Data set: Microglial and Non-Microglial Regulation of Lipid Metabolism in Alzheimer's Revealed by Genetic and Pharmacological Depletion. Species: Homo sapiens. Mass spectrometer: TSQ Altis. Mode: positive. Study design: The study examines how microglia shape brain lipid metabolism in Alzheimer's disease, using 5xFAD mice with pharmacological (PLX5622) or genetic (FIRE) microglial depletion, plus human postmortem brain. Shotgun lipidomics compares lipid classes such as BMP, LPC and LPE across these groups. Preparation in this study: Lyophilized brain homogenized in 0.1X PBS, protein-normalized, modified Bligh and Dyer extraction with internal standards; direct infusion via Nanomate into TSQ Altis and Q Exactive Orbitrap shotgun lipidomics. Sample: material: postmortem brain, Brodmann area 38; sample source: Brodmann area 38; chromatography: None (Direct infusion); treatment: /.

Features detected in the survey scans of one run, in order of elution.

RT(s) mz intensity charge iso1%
386 943.9 2.9e5 - -
386 976.4 2.2e5 - -
387 640.9 2.9e5 - -
387 632.3 2.7e5 - -
387 917.0 2.6e5 - -
387 927.4 2.1e5 - -
388 951.4 2.6e5 - -
388 985.2 2.6e5 - -
388 654.0 2.4e5 - -
389 883.8 2.9e5 - -
389 671.8 2.6e5 - -
389 923.7 2.6e5 - -
389 910.3 2.5e5 - -
389 873.1 2.4e5 - -
390 856.2 2.9e5 - -
390 677.5 2.8e5 - -
390 904.5 2.8e5 - -
390 917.7 2.6e5 - -
390 975.3 2.3e5 - -
390 666.0 2.2e5 - -
390 672.3 2.2e5 - -
390 822.1 2.9e5 - -
390 921.9 2.7e5 - -
390 932.4 2.6e5 - -
390 939.2 2.3e5 - -
390 980.9 2.2e5 - -
390 991.3 2.1e5 - -
391 980.1 2.1e5 - -
391 883.0 2.0e5 - -
392 896.2 2.6e5 - -
392 950.9 2.4e5 - -
392 985.7 2.3e5 - -
392 987.9 2.2e5 - -
393 889.6 2.9e5 - -
393 936.0 2.6e5 - -
393 954.1 2.6e5 - -
393 904.0 2.5e5 - -
393 927.1 2.3e5 - -
393 894.2 1.8e5 - -
394 878.3 2.5e5 - -
